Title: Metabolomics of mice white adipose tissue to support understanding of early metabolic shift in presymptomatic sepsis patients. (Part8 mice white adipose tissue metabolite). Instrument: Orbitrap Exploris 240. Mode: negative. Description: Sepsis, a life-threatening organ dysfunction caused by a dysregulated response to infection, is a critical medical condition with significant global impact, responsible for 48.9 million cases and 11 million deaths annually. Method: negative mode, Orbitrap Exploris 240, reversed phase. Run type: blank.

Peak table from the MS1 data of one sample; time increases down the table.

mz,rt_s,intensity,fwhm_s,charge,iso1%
766.694,500,4.1e4,9,-,-
244.884,500,3.3e4,8,-,-
191.946,500,3.1e4,7,-,-
152.978,500,3.0e4,10,-,-
226.966,501,8.1e4,87,-,-
375.844,501,7.3e4,51,-,-
446.161,501,5.7e4,63,-,-
190.888,501,5.5e4,62,-,-
175.962,501,5.0e4,24,-,-
498.785,501,4.2e4,14,-,-
217.872,501,3.4e4,31,-,-
187.873,501,3.2e4,19,-,-
260.902,501,3.0e4,20,-,-
187.889,501,2.6e4,10,-,-
204.974,501,2.6e4,4,-,-
388.890,501,2.5e4,18,-,-
222.901,501,5.6e4,47,-,-
320.834,501,3.4e4,12,-,-
365.885,501,3.3e4,11,-,-
174.865,501,3.2e4,9,-,-
321.872,501,3.0e4,5,-,-
181.907,501,2.9e4,5,-,-
330.886,501,2.6e4,7,-,-
102.934,502,9.3e4,12,-,-
173.909,502,6.8e4,56,-,-
260.917,502,4.8e4,54,-,-
224.909,502,3.8e4,12,-,-
100.953,502,3.1e4,18,-,-
394.818,502,2.9e4,4,-,-
230.905,502,2.8e4,4,-,-
324.908,503,3.8e4,76,-,-
518.831,503,3.7e4,7,-,-
480.812,503,3.1e4,11,-,-
105.017,503,2.8e4,8,-,-
204.018,503,5.5e4,47,-,-
573.789,503,5.2e4,18,-,-
205.883,503,5.1e4,64,-,-
324.881,503,4.9e4,69,-,-
146.884,503,3.7e4,34,-,-
507.876,503,3.7e4,11,-,-
403.849,503,3.1e4,13,-,-
511.818,503,3.0e4,5,-,-
641.776,503,3.0e4,7,-,-
195.855,503,2.8e4,7,-,-
172.909,504,4.8e4,39,-,-
489.825,504,4.3e4,72,-,-
159.008,504,3.5e4,24,-,-
102.933,505,8.5e4,3,-,-
170.910,505,6.3e4,61,-,-
103.920,505,5.3e4,64,-,-
289.895,505,5.0e4,68,-,-
305.860,505,4.4e4,57,-,-
171.886,505,4.1e4,59,-,-
236.879,505,3.4e4,5,-,-
392.894,505,3.2e4,14,-,-
519.778,505,3.1e4,18,-,-
292.883,505,2.9e4,3,-,-
532.810,505,2.7e4,7,-,-
195.904,505,2.6e4,9,-,-
145.941,505,1.0e5,157,-,-
281.902,505,8.7e4,44,-,-
738.768,505,5.5e4,55,-,-
548.798,505,5.5e4,69,-,-
437.222,505,4.8e4,3,-,-
136.984,505,4.3e4,62,-,-
690.750,505,4.2e4,52,-,-
178.904,505,4.0e4,11,-,-
616.767,505,3.9e4,5,-,-
274.960,505,3.7e4,42,-,-
126.905,505,3.0e4,3,-,-
240.856,505,2.9e4,7,-,-
204.897,505,2.9e4,8,-,-
481.793,505,2.6e4,6,-,-
214.867,506,1.1e5,57,-,-
286.052,506,1.1e5,2,-,-
163.897,506,9.0e4,34,-,-
145.923,506,9.0e4,10,-,-
230.843,506,8.6e4,61,-,-
228.908,506,8.2e4,29,-,-
212.911,506,7.3e4,16,-,-
241.914,506,6.2e4,17,-,-
283.856,506,5.2e4,59,-,-
436.132,506,5.1e4,56,-,-
147.947,506,4.7e4,16,-,-
83.931,506,4.5e4,19,-,-
330.899,506,4.0e4,43,-,-
209.918,506,3.4e4,8,-,-
86.947,506,3.2e4,3,-,-
142.929,506,3.1e4,13,-,-
378.918,507,1.0e5,59,-,-
316.948,507,9.5e4,88,-,-
134.895,507,9.2e4,26,-,-
102.934,507,7.6e4,7,-,-
589.762,507,6.7e4,73,-,-
610.810,507,5.8e4,32,-,-
174.926,507,5.1e4,24,-,-
406.862,507,4.3e4,61,-,-
285.853,507,4.1e4,26,-,-
380.922,507,3.7e4,4,-,-
576.862,507,3.2e4,9,-,-
524.849,507,1.0e5,66,-,-
486.786,507,5.4e4,14,-,-
622.707,507,5.2e4,95,-,-
163.978,507,5.0e4,40,-,-
474.781,507,4.8e4,43,-,-
87.925,507,4.6e4,32,-,-
89.941,507,4.2e4,32,-,-
263.866,507,3.7e4,33,-,-
187.097,507,3.5e4,10,-,-
202.929,507,3.3e4,30,-,-
181.907,507,3.2e4,16,-,-
451.808,507,3.2e4,11,-,-
166.994,507,2.8e4,5,-,-
219.951,508,1.1e5,26,-,-
533.774,508,9.5e4,57,-,-
146.931,508,5.8e4,52,-,-
342.854,508,5.0e4,57,-,-
508.874,508,4.3e4,79,-,-
223.951,508,3.6e4,16,-,-
161.850,509,1.2e5,62,-,-
299.234,509,1.1e5,3,-,-
488.091,509,7.1e4,3,-,-
93.909,509,5.4e4,45,-,-
362.941,509,4.7e4,74,-,-
149.004,509,4.5e4,30,-,-
672.779,509,4.2e4,20,-,-
188.888,509,3.9e4,24,-,-
117.000,509,3.3e4,23,-,-
256.921,509,3.9e4,20,-,-
302.874,509,3.5e4,37,-,-
744.784,509,2.9e4,9,-,-
159.887,509,2.9e4,6,-,-
407.879,509,2.6e4,10,-,-
390.873,510,4.7e4,23,-,-
793.691,510,3.8e4,24,-,-
206.979,510,3.2e4,10,-,-
611.716,510,2.9e4,5,-,-
209.834,511,9.9e4,59,-,-
466.816,511,8.2e4,57,-,-
470.838,511,7.6e4,86,-,-
387.287,511,7.4e4,3,-,-
526.851,511,5.2e4,20,-,-
207.968,511,4.8e4,30,-,-
266.896,511,4.0e4,21,-,-
690.749,511,3.5e4,4,-,-
132.923,511,3.3e4,20,-,-
318.872,511,3.1e4,7,-,-
328.904,511,8.7e4,84,-,-
411.078,511,6.5e4,3,-,-
507.939,511,5.9e4,3,-,-
479.066,511,5.7e4,3,-,-
615.041,511,5.1e4,3,-,-
138.899,511,3.9e4,7,-,-
184.890,511,3.5e4,11,-,-
156.895,511,3.3e4,8,-,-
203.074,511,3.2e4,12,-,-
401.123,512,8.2e4,3,-,-
210.867,512,5.9e4,20,-,-
199.900,512,5.1e4,5,-,-
88.933,512,5.0e4,63,-,-
175.910,512,4.9e4,45,-,-
119.033,512,3.4e4,31,-,-
244.884,512,3.4e4,7,-,-
790.695,512,3.1e4,15,-,-
556.720,512,3.0e4,10,-,-
317.887,512,2.8e4,7,-,-
217.859,512,2.8e4,21,-,-
105.017,512,2.7e4,11,-,-
176.909,513,9.3e4,54,-,-
165.933,513,5.6e4,55,-,-
314.848,513,3.0e4,12,-,-
127.867,513,2.9e4,5,-,-
233.890,513,2.7e4,7,-,-
242.887,513,9.7e4,61,-,-
656.715,513,6.7e4,43,-,-
143.932,513,4.6e4,61,-,-
402.867,513,4.1e4,22,-,-
348.839,513,4.0e4,17,-,-
384.874,513,3.7e4,10,-,-
468.817,513,3.6e4,16,-,-
357.922,513,3.5e4,55,-,-
206.966,513,3.1e4,19,-,-
189.940,513,2.8e4,9,-,-
190.934,514,6.2e4,68,-,-
102.933,514,6.2e4,3,-,-
295.882,514,5.5e4,41,-,-
172.894,514,4.4e4,18,-,-
227.901,514,3.8e4,64,-,-
228.897,514,3.5e4,25,-,-
338.873,514,3.4e4,16,-,-
320.833,514,2.6e4,4,-,-
269.877,515,6.5e4,22,-,-
330.899,515,3.9e4,15,-,-
579.059,515,3.6e4,5,-,-
673.743,515,3.0e4,21,-,-
219.950,515,1.0e5,17,-,-
226.900,515,8.6e4,57,-,-
433.128,515,6.5e4,8,-,-
536.805,515,6.2e4,56,-,-
443.083,515,6.1e4,8,-,-
382.131,515,5.3e4,6,-,-
161.894,515,4.9e4,65,-,-
127.942,515,4.4e4,27,-,-
602.765,515,4.4e4,17,-,-
321.872,515,3.9e4,13,-,-
517.780,515,3.8e4,28,-,-
201.867,515,3.2e4,4,-,-
136.906,515,2.7e4,4,-,-
214.880,515,2.7e4,4,-,-
121.905,516,7.5e4,21,-,-
174.908,516,6.6e4,57,-,-
511.071,516,6.1e4,5,-,-
310.857,516,5.1e4,60,-,-
171.879,516,4.9e4,39,-,-
173.876,516,3.4e4,31,-,-
114.949,516,3.3e4,14,-,-
454.134,516,3.1e4,9,-,-
288.936,516,3.1e4,12,-,-
193.857,517,6.6e4,24,-,-
349.903,517,5.1e4,13,-,-
458.001,517,4.7e4,5,-,-
654.805,517,4.5e4,29,-,-
507.876,517,2.6e4,9,-,-
494.815,517,2.5e4,7,-,-
216.883,517,5.8e4,60,-,-
604.792,517,5.0e4,61,-,-
309.153,517,3.7e4,10,-,-
608.735,517,3.4e4,9,-,-
328.827,518,1.1e5,168,-,-
406.847,518,7.3e4,50,-,-
233.155,518,5.9e4,4,-,-
476.831,518,5.9e4,26,-,-
224.909,518,4.0e4,18,-,-
221.842,518,3.5e4,13,-,-
306.908,518,3.4e4,12,-,-
535.808,518,3.3e4,9,-,-
477.779,518,2.8e4,5,-,-
244.884,518,2.7e4,7,-,-
209.929,518,2.7e4,5,-,-
417.849,518,2.7e4,10,-,-
102.934,519,7.2e4,5,-,-
210.884,519,8.1e4,32,-,-
690.750,519,4.3e4,10,-,-
480.811,519,3.6e4,13,-,-
530.792,519,3.4e4,7,-,-
123.878,520,1.0e5,55,-,-
235.858,520,6.7e4,67,-,-
593.796,520,5.0e4,62,-,-
756.740,520,4.2e4,18,-,-
518.832,520,3.6e4,9,-,-
256.867,520,3.5e4,16,-,-
157.863,520,3.4e4,17,-,-
223.951,520,3.4e4,9,-,-
236.879,520,3.3e4,9,-,-
134.988,520,2.8e4,5,-,-
162.933,520,2.7e4,4,-,-
240.855,520,2.6e4,5,-,-
130.939,520,2.5e4,6,-,-
129.976,521,1.1e5,119,-,-
371.901,521,1.0e5,78,-,-
488.828,521,9.3e4,72,-,-
260.902,521,3.4e4,3,-,-
398.887,521,3.2e4,13,-,-
328.890,521,3.0e4,5,-,-
397.138,521,2.8e4,13,-,-
259.872,521,2.7e4,3,-,-
166.994,521,2.7e4,5,-,-
185.875,521,2.5e4,3,-,-
310.931,521,8.1e4,63,-,-
498.785,521,4.2e4,12,-,-
522.775,521,3.8e4,6,-,-
672.780,521,3.6e4,13,-,-
778.711,521,3.3e4,13,-,-
159.008,521,3.1e4,6,-,-
458.161,522,1.0e5,3,-,-
448.132,522,9.7e4,3,-,-
592.836,522,5.6e4,19,-,-
106.944,522,4.6e4,44,-,-
362.941,522,4.1e4,10,-,-
678.796,522,3.7e4,8,-,-
539.825,522,3.0e4,13,-,-
102.934,522,7.3e4,7,-,-
205.014,522,6.6e4,54,-,-
616.768,522,3.5e4,6,-,-
199.894,522,3.3e4,10,-,-
278.889,522,3.2e4,15,-,-
216.870,522,3.1e4,7,-,-
594.838,522,2.7e4,12,-,-
237.931,523,5.3e4,65,-,-
160.893,523,3.6e4,55,-,-
394.818,523,3.0e4,8,-,-
178.911,524,6.1e4,55,-,-
747.692,524,4.7e4,45,-,-
348.839,524,4.3e4,11,-,-
426.103,524,3.3e4,10,-,-
251.915,524,3.2e4,28,-,-
679.705,524,2.6e4,7,-,-
128.871,524,2.6e4,5,-,-
411.880,524,6.4e4,16,-,-
327.831,524,5.2e4,58,-,-
270.971,524,4.0e4,41,-,-
308.864,524,4.0e4,5,-,-
132.923,524,3.7e4,3,-,-
344.864,524,3.5e4,5,-,-
188.887,524,3.4e4,5,-,-
515.824,524,3.1e4,5,-,-
538.826,524,2.9e4,5,-,-
174.865,524,2.8e4,9,-,-
204.974,524,2.8e4,7,-,-
143.914,524,2.6e4,4,-,-
223.901,525,1.1e5,5,-,-
505.801,525,4.6e4,52,-,-
497.849,525,4.0e4,39,-,-
417.849,525,3.9e4,4,-,-
355.849,525,3.4e4,16,-,-
654.805,525,3.2e4,6,-,-
346.863,526,4.1e4,29,-,-
141.868,526,3.2e4,5,-,-
98.939,526,1.2e5,3,-,-
183.856,526,7.5e4,5,-,-
412.193,526,7.5e4,3,-,-
147.947,526,5.3e4,15,-,-
395.903,527,1.1e5,10,-,-
570.210,527,1.0e5,6,-,-
276.874,527,5.6e4,5,-,-
157.931,528,1.2e5,8,-,-
793.136,528,1.0e5,6,-,-
695.212,528,8.8e4,6,-,-
727.150,528,8.7e4,5,-,-
647.132,528,7.7e4,5,-,-
649.130,528,7.5e4,4,-,-
229.937,528,1.1e5,7,-,-
551.197,528,8.8e4,4,-,-
839.139,528,8.2e4,5,-,-
629.221,528,7.6e4,5,-,-
118.993,528,7.0e4,7,-,-
684.185,528,6.3e4,3,-,-
187.098,528,6.3e4,5,-,-
729.184,528,5.4e4,5,-,-
148.939,528,5.3e4,6,-,-
574.226,528,5.2e4,5,-,-
75.009,528,4.6e4,10,-,-
530.205,529,1.2e5,3,-,-
509.235,529,1.1e5,4,-,-
353.200,529,1.1e5,3,-,-
203.074,529,1.0e5,4,-,-
666.226,529,1.0e5,3,-,-
102.934,529,9.9e4,6,-,-
392.907,529,9.9e4,10,-,-
687.194,529,9.7e4,5,-,-
509.205,529,9.6e4,3,-,-
950.484,529,9.5e4,3,-,-
102.828,529,9.2e4,3,-,-
922.545,529,9.1e4,3,-,-
553.212,529,9.0e4,4,-,-
945.524,529,9.0e4,3,-,-
726.153,529,8.3e4,4,-,-
501.317,529,8.3e4,3,-,-
669.161,529,8.0e4,5,-,-
349.867,529,7.7e4,12,-,-
121.913,529,6.8e4,12,-,-
102.826,529,6.5e4,3,-,-
131.944,529,6.2e4,7,-,-
683.180,529,5.4e4,4,-,-
142.944,529,5.1e4,7,-,-
147.942,529,4.5e4,46,-,-
495.266,530,1.1e5,3,-,-
692.204,530,1.0e5,6,-,-
293.179,530,1.0e5,4,-,-
615.194,530,9.8e4,5,-,-
554.196,530,9.7e4,4,-,-
217.953,530,8.9e4,8,-,-
248.922,530,8.7e4,5,-,-
755.181,530,7.8e4,5,-,-
562.180,530,7.6e4,4,-,-
803.091,530,6.7e4,4,-,-
655.165,530,6.6e4,5,-,-
614.187,530,6.6e4,5,-,-
501.275,530,6.2e4,4,-,-
187.936,530,6.1e4,5,-,-
186.934,530,5.8e4,23,-,-
141.936,530,5.2e4,19,-,-
159.887,530,4.7e4,3,-,-
455.188,530,9.6e4,6,-,-
677.239,530,8.6e4,6,-,-
561.174,530,8.6e4,3,-,-
544.204,531,1.0e5,6,-,-
300.920,531,9.0e4,9,-,-
297.925,531,5.3e4,22,-,-
472.108,532,6.5e4,3,-,-
384.873,532,4.7e4,3,-,-
394.152,532,1.2e5,4,-,-
377.162,532,9.5e4,3,-,-
445.149,532,8.4e4,3,-,-
278.889,532,4.6e4,3,-,-
463.890,532,4.2e4,4,-,-
104.929,532,4.1e4,13,-,-
152.978,532,2.7e4,3,-,-
414.851,533,3.6e4,6,-,-
407.879,533,3.4e4,3,-,-
